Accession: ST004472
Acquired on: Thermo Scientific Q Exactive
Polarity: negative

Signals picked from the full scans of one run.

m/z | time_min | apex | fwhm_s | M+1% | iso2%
127.051 | 13.60 | 1.1e5 | 11 | - | -
286.102 | 13.60 | 5.3e4 | 9 | - | -
227.064 | 13.60 | 4.2e4 | 11 | - | -
303.051 | 13.63 | 4.7e4 | 7 | - | -
472.206 | 13.63 | 4.5e4 | 18 | - | -
102.056 | 13.65 | 3.4e5 | 25 | - | -
128.035 | 13.65 | 3.0e5 | 14 | - | -
272.108 | 13.65 | 3.0e5 | 10 | - | -
173.986 | 13.65 | 1.2e5 | 20 | - | -
104.068 | 13.65 | 1.1e5 | 16 | - | -
122.024 | 13.65 | 7.7e4 | 43 | - | -
355.977 | 13.65 | 6.8e4 | 28 | - | -
321.061 | 13.65 | 5.9e4 | 14 | - | -
168.028 | 13.65 | 4.5e4 | 10 | - | -
245.075 | 13.67 | 2.6e5 | 16 | - | -
118.092 | 13.67 | 1.8e5 | 10 | - | -
217.976 | 13.67 | 1.6e5 | 20 | - | -
242.097 | 13.67 | 1.4e5 | 17 | - | -
96.969 | 13.67 | 1.3e5 | 83 | - | -
194.992 | 13.67 | 1.2e5 | 10 | - | -
155.975 | 13.67 | 1.1e5 | 20 | - | -
279.000 | 13.67 | 8.8e4 | 40 | - | -
141.070 | 13.67 | 7.1e4 | 16 | - | -
305.084 | 13.67 | 6.2e4 | 14 | - | -
123.946 | 13.67 | 4.9e4 | 10 | - | -
237.952 | 13.70 | 4.0e5 | 10 | - | -
85.999 | 13.70 | 9.7e4 | 104 | - | -
105.032 | 13.70 | 4.8e4 | 13 | - | -
186.038 | 13.72 | 2.5e5 | 16 | - | -
320.047 | 13.72 | 2.4e5 | 40 | - | -
290.118 | 13.72 | 1.6e5 | 16 | - | -
189.013 | 13.72 | 1.5e5 | 14 | - | -
285.001 | 13.72 | 1.2e5 | 18 | - | -
462.113 | 13.72 | 1.0e5 | 7 | - | -
415.141 | 13.72 | 8.1e4 | 18 | - | -
197.567 | 13.72 | 7.6e4 | 6 | - | -
389.125 | 13.72 | 7.4e4 | 18 | - | -
261.040 | 13.72 | 6.7e4 | 14 | - | -
102.038 | 13.72 | 4.9e4 | 139 | - | -
200.023 | 13.72 | 4.4e4 | 14 | - | -
416.144 | 13.75 | 4.5e5 | 18 | - | -
231.059 | 13.75 | 2.7e5 | 13 | - | -
159.970 | 13.75 | 1.7e5 | 14 | - | -
116.921 | 13.75 | 1.2e5 | 13 | - | -
193.910 | 13.75 | 1.1e5 | 25 | - | -
458.191 | 13.75 | 7.0e4 | 13 | - | -
113.926 | 13.75 | 6.9e4 | 17 | - | -
307.046 | 13.75 | 6.5e4 | 11 | - | -
141.960 | 13.75 | 6.2e4 | 14 | - | -
300.192 | 13.77 | 4.8e5 | 17 | 12 | -
316.116 | 13.77 | 1.6e5 | 6 | - | -
100.933 | 13.77 | 1.3e5 | 18 | - | -
203.960 | 13.77 | 1.3e5 | 14 | - | -
159.939 | 13.77 | 7.2e4 | 16 | - | -
144.029 | 13.77 | 4.9e4 | 41 | - | -
242.080 | 13.77 | 4.3e4 | 6 | - | -
262.024 | 13.79 | 2.3e5 | 16 | - | -
104.001 | 13.79 | 2.0e5 | 13 | - | -
214.048 | 13.79 | 1.1e5 | 7 | - | -
471.084 | 13.79 | 7.2e4 | 10 | - | -
247.024 | 13.79 | 6.6e4 | 13 | - | -
291.068 | 13.79 | 5.6e4 | 11 | - | -
237.952 | 13.82 | 4.6e5 | 10 | 12 | -
118.927 | 13.82 | 4.0e5 | 25 | - | -
196.902 | 13.82 | 3.6e5 | 18 | - | -
202.003 | 13.82 | 2.1e5 | 16 | - | -
132.923 | 13.82 | 1.7e5 | 18 | - | -
234.958 | 13.82 | 1.4e5 | 17 | - | -
159.992 | 13.82 | 1.3e5 | 14 | - | -
186.025 | 13.82 | 1.1e5 | 14 | - | -
246.046 | 13.82 | 1.1e5 | 17 | - | -
134.844 | 13.82 | 9.3e4 | 14 | - | -
284.919 | 13.82 | 8.6e4 | 17 | - | -
156.998 | 13.82 | 8.5e4 | 103 | - | -
344.027 | 13.82 | 6.3e4 | 14 | - | -
174.934 | 13.82 | 6.3e4 | 11 | - | -
356.977 | 13.82 | 5.5e4 | 18 | - | -
284.006 | 13.82 | 4.9e4 | 14 | - | -
200.934 | 13.82 | 4.6e4 | 61 | - | -
314.930 | 13.84 | 4.0e5 | 18 | - | -
77.015 | 13.84 | 1.0e5 | 34 | - | -
134.944 | 13.84 | 5.2e4 | 16 | - | -
143.915 | 13.86 | 3.4e5 | 13 | - | -
350.860 | 13.86 | 1.2e5 | 18 | - | -
100.926 | 13.86 | 1.1e5 | 25 | - | -
97.931 | 13.86 | 6.0e4 | 18 | - | -
159.015 | 13.86 | 5.6e4 | 87 | - | -
217.853 | 13.89 | 3.4e5 | 4 | - | -
218.942 | 13.89 | 3.3e5 | 18 | - | -
196.904 | 13.89 | 2.9e5 | 20 | - | -
161.913 | 13.89 | 2.6e5 | 15 | - | -
112.937 | 13.89 | 9.2e4 | 8 | - | -
299.970 | 13.89 | 8.2e4 | 6 | - | -
219.942 | 13.89 | 5.5e4 | 14 | - | -
318.149 | 13.89 | 5.2e4 | 6 | - | -
158.009 | 13.89 | 4.4e4 | 10 | - | -
144.915 | 13.89 | 4.3e4 | 14 | - | -
161.035 | 13.89 | 4.3e4 | 110 | - | -
195.013 | 13.91 | 4.8e5 | 4 | - | -
143.071 | 13.91 | 1.3e5 | 150 | - | -
218.905 | 13.91 | 1.1e5 | 6 | - | -
336.858 | 13.91 | 8.7e4 | 6 | - | -
110.036 | 13.91 | 8.3e4 | 104 | - | -
112.040 | 13.91 | 8.0e4 | 110 | - | -
248.973 | 13.91 | 6.7e4 | 135 | - | -
450.790 | 13.91 | 6.5e4 | 6 | - | -
486.861 | 13.91 | 5.9e4 | 6 | - | -
175.011 | 13.91 | 5.3e4 | 7 | - | -
75.029 | 13.91 | 4.7e4 | 14 | - | -
224.835 | 13.91 | 4.3e4 | 7 | - | -
254.949 | 13.93 | 4.5e5 | 10 | - | -
292.895 | 13.93 | 4.4e5 | 7 | - | -
254.894 | 13.93 | 4.2e5 | 7 | - | -
198.881 | 13.93 | 2.8e5 | 7 | - | -
178.950 | 13.93 | 2.7e5 | 10 | 16 | 15
314.876 | 13.93 | 2.2e5 | 7 | - | -
314.864 | 13.93 | 2.0e5 | 7 | - | -
180.882 | 13.93 | 2.0e5 | 7 | - | -
178.963 | 13.93 | 1.7e5 | 10 | - | -
98.987 | 13.93 | 1.2e5 | 8 | - | -
232.874 | 13.93 | 1.1e5 | 7 | - | -
176.934 | 13.93 | 9.1e4 | 7 | - | -
276.917 | 13.93 | 9.0e4 | 7 | - | -
238.971 | 13.93 | 8.8e4 | 8 | - | -
138.890 | 13.93 | 7.7e4 | 24 | - | -
332.837 | 13.93 | 7.4e4 | 6 | - | -
178.844 | 13.93 | 5.9e4 | 8 | - | -
180.890 | 13.93 | 5.6e4 | 6 | - | -
143.915 | 13.96 | 4.3e5 | 7 | - | -
176.916 | 13.96 | 3.1e5 | 6 | - | -
236.883 | 13.96 | 2.4e5 | 6 | - | -
198.883 | 13.96 | 1.7e5 | 7 | - | -
118.942 | 13.96 | 1.5e5 | 10 | - | -
134.845 | 13.96 | 1.1e5 | 10 | - | -
198.919 | 13.96 | 8.7e4 | 6 | - | -
216.901 | 13.96 | 6.4e4 | 25 | - | -
100.960 | 13.96 | 6.3e4 | 6 | - | -
152.917 | 13.96 | 6.2e4 | 8 | - | -
171.910 | 13.96 | 6.2e4 | 7 | - | -
181.878 | 13.96 | 6.2e4 | 6 | - | -
129.055 | 13.98 | 4.1e5 | 301 | - | -
132.900 | 13.98 | 4.0e5 | 24 | - | -
88.988 | 13.98 | 2.1e5 | 13 | - | -
274.862 | 13.98 | 2.0e5 | 7 | - | -
166.014 | 13.98 | 1.6e5 | 33 | - | -
156.926 | 13.98 | 1.2e5 | 11 | - | -
251.867 | 13.98 | 8.1e4 | 6 | - | -
227.830 | 13.98 | 6.3e4 | 10 | - | -
229.009 | 13.98 | 4.9e4 | 133 | - | -
106.040 | 13.98 | 4.9e4 | 47 | - | -
127.040 | 13.98 | 4.3e4 | 133 | - | -
192.911 | 14.00 | 4.0e5 | 6 | - | -
196.901 | 14.00 | 2.3e5 | 6 | - | -
330.850 | 14.00 | 2.0e5 | 4 | - | -
350.172 | 14.00 | 5.4e4 | 9 | - | -
133.014 | 14.03 | 3.1e5 | 10 | - | -
240.870 | 14.03 | 1.7e5 | 6 | - | -
237.952 | 14.03 | 1.7e5 | 6 | - | -
156.894 | 14.03 | 1.1e5 | 13 | - | -
157.087 | 14.03 | 1.1e5 | 149 | - | -
292.905 | 14.03 | 8.7e4 | 6 | - | -
94.972 | 14.03 | 6.7e4 | 93 | - | -
194.936 | 14.05 | 4.4e5 | 9 | - | -
134.916 | 14.05 | 2.1e5 | 9 | - | -
290.118 | 14.05 | 1.8e5 | 6 | - | -
232.892 | 14.05 | 1.6e5 | 11 | - | -
161.893 | 14.05 | 8.2e4 | 13 | - | -
158.892 | 14.05 | 8.1e4 | 13 | - | -
204.986 | 14.08 | 2.4e5 | 27 | - | -
162.893 | 14.08 | 1.9e5 | 17 | - | -
247.033 | 14.08 | 1.8e5 | 9 | - | -
261.049 | 14.08 | 1.8e5 | 9 | - | -
219.002 | 14.08 | 1.4e5 | 9 | - | -
77.015 | 14.08 | 8.7e4 | 14 | - | -
104.002 | 14.08 | 8.4e4 | 9 | - | -
164.895 | 14.08 | 7.1e4 | 20 | - | -
203.991 | 14.08 | 6.6e4 | 29 | - | -
292.914 | 14.08 | 5.2e4 | 11 | - | -
428.846 | 14.08 | 5.1e4 | 11 | - | -
284.098 | 14.10 | 3.3e5 | 7 | - | -
298.114 | 14.10 | 1.9e5 | 7 | - | -
286.177 | 14.10 | 1.8e5 | 11 | 17 | -
160.892 | 14.10 | 1.4e5 | 14 | - | -
272.969 | 14.10 | 1.3e5 | 20 | - | -
159.893 | 14.10 | 1.2e5 | 21 | - | -
278.981 | 14.10 | 6.3e4 | 6 | - | -
204.904 | 14.10 | 6.1e4 | 14 | - | -
215.032 | 14.10 | 5.5e4 | 10 | - | -
201.904 | 14.10 | 5.1e4 | 13 | - | -
198.905 | 14.10 | 4.8e4 | 17 | - | -
242.051 | 14.10 | 4.6e4 | 7 | - | -
125.024 | 14.10 | 4.2e4 | 13 | - | -
236.861 | 14.12 | 3.9e5 | 21 | - | -
161.045 | 14.12 | 2.7e5 | 8 | - | -
299.002 | 14.12 | 1.8e5 | 18 | 12 | -
330.870 | 14.12 | 1.7e5 | 11 | - | -
99.008 | 14.12 | 7.0e4 | 20 | - | -
337.054 | 14.12 | 6.9e4 | 9 | - | -
277.033 | 14.12 | 6.0e4 | 7 | - | -
336.817 | 14.12 | 5.1e4 | 24 | - | -
324.133 | 14.12 | 5.0e4 | 9 | - | -
375.010 | 14.12 | 4.6e4 | 7 | - | -
132.946 | 14.15 | 3.3e5 | 17 | - | -
172.001 | 14.15 | 8.6e4 | 13 | - | -
370.946 | 14.15 | 6.8e4 | 11 | - | -
159.965 | 14.15 | 6.5e4 | 28 | - | -
97.976 | 14.15 | 4.2e4 | 10 | - | -
450.921 | 14.17 | 3.5e5 | 9 | 11 | 29
216.027 | 14.17 | 3.3e5 | 18 | - | -
314.980 | 14.17 | 3.2e5 | 16 | 10 | -
350.869 | 14.17 | 3.0e5 | 11 | - | -
296.882 | 14.17 | 2.4e5 | 14 | - | -
490.856 | 14.17 | 2.3e5 | 10 | - | -
394.859 | 14.17 | 2.0e5 | 13 | - | -
452.900 | 14.17 | 2.0e5 | 10 | - | -
506.887 | 14.17 | 1.3e5 | 10 | - | -
412.956 | 14.17 | 1.3e5 | 13 | - | -
160.968 | 14.17 | 1.0e5 | 17 | - | -
588.833 | 14.17 | 9.0e4 | 10 | - | -
492.854 | 14.17 | 8.3e4 | 10 | - | -
434.794 | 14.17 | 8.0e4 | 14 | - | -
143.970 | 14.17 | 7.7e4 | 14 | - | -
328.890 | 14.17 | 7.4e4 | 14 | - | -
396.857 | 14.17 | 6.5e4 | 13 | - | -
116.978 | 14.17 | 6.4e4 | 17 | - | -
590.812 | 14.17 | 6.2e4 | 11 | - | -
396.979 | 14.17 | 5.9e4 | 13 | - | -
548.897 | 14.17 | 5.5e4 | 7 | - | -
530.791 | 14.17 | 5.1e4 | 9 | - | -
299.989 | 14.17 | 5.1e4 | 11 | - | -
204.010 | 14.17 | 4.7e4 | 20 | - | -
160.937 | 14.17 | 4.6e4 | 14 | - | -
508.885 | 14.17 | 4.4e4 | 6 | - | -
356.922 | 14.17 | 4.3e4 | 9 | - | -
137.996 | 14.19 | 4.8e5 | 17 | - | -
212.957 | 14.19 | 3.9e5 | 14 | - | -
256.947 | 14.19 | 2.5e5 | 14 | - | -
334.838 | 14.19 | 2.4e5 | 18 | - | -
159.938 | 14.19 | 1.8e5 | 13 | - | -
354.924 | 14.19 | 1.6e5 | 11 | - | -
290.934 | 14.19 | 1.5e5 | 16 | - | -
198.897 | 14.19 | 1.4e5 | 13 | - | -
492.835 | 14.19 | 1.4e5 | 10 | - | -
432.814 | 14.19 | 1.2e5 | 9 | - | -
550.877 | 14.19 | 9.7e4 | 7 | - | -
448.846 | 14.19 | 8.8e4 | 10 | - | -
388.911 | 14.19 | 8.7e4 | 11 | - | -
238.859 | 14.19 | 8.1e4 | 20 | - | -
336.836 | 14.19 | 6.3e4 | 18 | - | -
298.880 | 14.19 | 6.1e4 | 13 | - | -
454.899 | 14.19 | 5.8e4 | 9 | - | -
648.855 | 14.19 | 5.8e4 | 6 | - | -
214.955 | 14.19 | 5.7e4 | 14 | - | -
396.838 | 14.19 | 5.6e4 | 16 | - | -
686.810 | 14.19 | 5.5e4 | 7 | - | -
214.905 | 14.19 | 5.2e4 | 13 | - | -
494.833 | 14.19 | 5.2e4 | 9 | - | -
549.102 | 14.19 | 5.1e4 | 10 | - | -
336.970 | 14.19 | 4.8e4 | 13 | - | -
301.000 | 14.19 | 4.6e4 | 16 | - | -
510.143 | 14.19 | 4.5e4 | 10 | - | -
258.945 | 14.19 | 4.4e4 | 14 | - | -
590.831 | 14.19 | 4.2e4 | 7 | - | -
192.957 | 14.22 | 3.1e5 | 20 | - | -
174.933 | 14.22 | 1.6e5 | 16 | - | -
229.093 | 14.22 | 1.3e5 | 11 | - | -
157.930 | 14.22 | 8.0e4 | 14 | - | -
609.123 | 14.22 | 7.0e4 | 10 | - | -
216.994 | 14.22 | 6.3e4 | 20 | - | -
139.975 | 14.22 | 5.7e4 | 20 | - | -
95.985 | 14.22 | 5.5e4 | 21 | - | -
239.968 | 14.22 | 5.0e4 | 17 | - | -
356.903 | 14.22 | 4.1e4 | 11 | - | -
511.146 | 14.24 | 2.9e5 | 11 | - | -
451.125 | 14.24 | 2.1e5 | 11 | - | -
412.166 | 14.24 | 1.4e5 | 13 | - | -
374.949 | 14.24 | 1.3e5 | 17 | - | -
407.089 | 14.24 | 8.4e4 | 16 | - | -
335.138 | 14.24 | 7.5e4 | 11 | - | -
97.977 | 14.24 | 5.9e4 | 7 | - | -
292.827 | 14.24 | 4.2e4 | 24 | - | -
458.191 | 14.26 | 1.5e5 | 13 | - | -
159.053 | 14.26 | 8.4e4 | 18 | - | -
230.913 | 14.26 | 5.4e4 | 20 | - | -
352.145 | 14.29 | 1.7e5 | 13 | - | -
416.144 | 14.29 | 1.1e5 | 13 | - | -
472.206 | 14.29 | 9.4e4 | 11 | - | -
116.959 | 14.31 | 1.5e5 | 28 | - | -
280.043 | 14.31 | 7.8e4 | 17 | - | -
270.934 | 14.31 | 4.1e4 | 27 | - | -
160.949 | 14.34 | 2.6e5 | 30 | - | -
155.065 | 14.34 | 1.3e5 | 9 | - | -
135.894 | 14.38 | 1.7e5 | 19 | - | -
132.900 | 14.38 | 8.7e4 | 16 | - | -
114.897 | 14.38 | 4.9e4 | 85 | - | -
94.951 | 14.38 | 4.2e4 | 34 | - | -
136.891 | 14.41 | 4.3e5 | 19 | - | -
137.892 | 14.41 | 6.0e4 | 19 | - | -
120.012 | 14.43 | 1.0e5 | 23 | - | -
110.072 | 14.43 | 5.0e4 | 24 | - | -
93.046 | 14.45 | 1.1e5 | 14 | - | -
161.944 | 14.45 | 5.0e4 | 19 | - | -
156.928 | 14.48 | 2.9e5 | 7 | - | -
76.970 | 14.48 | 2.5e5 | 31 | - | -
162.939 | 14.48 | 1.3e5 | 17 | - | -
148.906 | 14.48 | 5.7e4 | 10 | - | -
157.054 | 14.50 | 2.3e5 | 10 | - | -
95.980 | 14.50 | 1.4e5 | 38 | - | -
96.977 | 14.50 | 8.9e4 | 21 | - | -
236.918 | 14.50 | 8.3e4 | 7 | - | -
220.887 | 14.50 | 8.3e4 | 7 | - | -
318.864 | 14.50 | 4.3e4 | 7 | - | -
195.905 | 14.53 | 2.7e5 | 16 | - | -
96.969 | 14.53 | 1.8e5 | 24 | - | -
189.012 | 14.53 | 1.6e5 | 11 | - | -
278.929 | 14.53 | 8.5e4 | 9 | - | -
239.039 | 14.53 | 7.1e4 | 11 | - | -
192.911 | 14.53 | 6.4e4 | 16 | - | -
271.998 | 14.53 | 4.7e4 | 16 | - | -
220.944 | 14.55 | 1.5e5 | 7 | - | -
286.916 | 14.55 | 8.8e4 | 7 | - | -
188.905 | 14.55 | 7.5e4 | 17 | - | -
128.045 | 14.55 | 5.6e4 | 92 | - | -
365.051 | 14.55 | 5.1e4 | 21 | - | -
78.959 | 14.55 | 4.7e4 | 23 | - | -
176.044 | 14.55 | 4.5e4 | 10 | - | -
262.955 | 14.57 | 4.5e5 | 7 | - | -
196.983 | 14.57 | 2.3e5 | 8 | - | -
100.985 | 14.57 | 1.4e5 | 10 | - | -
270.003 | 14.57 | 1.1e5 | 20 | - | -
144.975 | 14.57 | 1.1e5 | 6 | - | -
156.005 | 14.57 | 8.0e4 | 30 | - | -
96.009 | 14.57 | 5.8e4 | 43 | - | -
132.867 | 14.57 | 5.6e4 | 7 | - | -
134.973 | 14.57 | 5.4e4 | 7 | - | -
336.971 | 14.57 | 5.4e4 | 6 | - | -
278.986 | 14.60 | 4.1e5 | 10 | - | -
96.976 | 14.60 | 4.0e5 | 38 | - | -
101.981 | 14.60 | 2.4e5 | 4 | - | -
118.927 | 14.60 | 1.5e5 | 7 | - | -
256.995 | 14.60 | 1.2e5 | 8 | - | -
159.939 | 14.60 | 1.2e5 | 4 | - | -
302.947 | 14.60 | 1.1e5 | 7 | - | -
384.950 | 14.60 | 7.8e4 | 7 | - | -
162.960 | 14.60 | 7.5e4 | 6 | - | -
137.024 | 14.60 | 6.4e4 | 139 | - | -
314.930 | 14.60 | 6.1e4 | 7 | - | -
224.165 | 14.62 | 4.0e5 | 10 | - | -
344.958 | 14.62 | 2.9e5 | 7 | - | -
232.978 | 14.62 | 2.4e5 | 7 | - | -
283.028 | 14.62 | 2.4e5 | 19 | - | -
156.001 | 14.62 | 2.2e5 | 46 | - | -
270.942 | 14.62 | 1.8e5 | 7 | - | -
258.986 | 14.62 | 1.8e5 | 13 | - | -
173.957 | 14.62 | 1.5e5 | 6 | - | -
136.991 | 14.62 | 1.3e5 | 26 | - | -
257.015 | 14.62 | 9.5e4 | 8 | - | -
197.993 | 14.62 | 9.1e4 | 7 | - | -
338.998 | 14.62 | 7.7e4 | 6 | - | -
178.983 | 14.62 | 7.2e4 | 8 | - | -
466.953 | 14.62 | 7.2e4 | 6 | - | -
382.994 | 14.62 | 5.9e4 | 8 | - | -
178.972 | 14.62 | 4.6e4 | 8 | - | -
426.960 | 14.64 | 2.4e5 | 11 | - | -
352.945 | 14.64 | 2.2e5 | 8 | - | -
434.948 | 14.64 | 2.1e5 | 8 | - | -
156.998 | 14.64 | 1.2e5 | 17 | - | -
524.994 | 14.64 | 1.2e5 | 11 | - | -
447.034 | 14.64 | 1.0e5 | 6 | - | -
557.951 | 14.64 | 8.7e4 | 10 | - | -
122.024 | 14.64 | 8.2e4 | 13 | - | -
186.038 | 14.67 | 4.9e5 | 19 | - | -
180.037 | 14.67 | 4.3e5 | 12 | - | -
299.006 | 14.67 | 4.2e5 | 17 | - | -
236.065 | 14.67 | 3.6e5 | 21 | - | -
166.983 | 14.67 | 3.2e5 | 10 | - | -
442.992 | 14.67 | 3.2e5 | 12 | - | -
197.048 | 14.67 | 3.0e5 | 10 | - | -
343.001 | 14.67 | 2.7e5 | 14 | - | -
508.963 | 14.67 | 2.4e5 | 12 | - | -
590.966 | 14.67 | 2.4e5 | 7 | - | -
137.027 | 14.67 | 2.0e5 | 11 | - | -
227.004 | 14.67 | 1.7e5 | 7 | - | -
267.090 | 14.67 | 1.3e5 | 11 | - | -
494.969 | 14.67 | 1.1e5 | 15 | - | -
262.875 | 14.67 | 1.1e5 | 47 | - | -
364.060 | 14.67 | 1.0e5 | 7 | - | -
322.994 | 14.67 | 1.0e5 | 10 | - | -
221.154 | 14.67 | 1.0e5 | 4 | - | -
106.041 | 14.67 | 7.0e4 | 31 | - | -
598.953 | 14.69 | 3.4e5 | 14 | - | -
504.970 | 14.69 | 2.8e5 | 6 | - | -
516.950 | 14.69 | 2.4e5 | 10 | - | -
425.004 | 14.69 | 1.7e5 | 18 | - | -
606.969 | 14.69 | 1.6e5 | 8 | - | -
265.074 | 14.69 | 1.6e5 | 10 | - | -
245.097 | 14.69 | 1.6e5 | 8 | - | -
225.994 | 14.69 | 1.5e5 | 21 | - | -
638.946 | 14.69 | 1.5e5 | 10 | - | -
98.975 | 14.69 | 1.2e5 | 17 | - | -
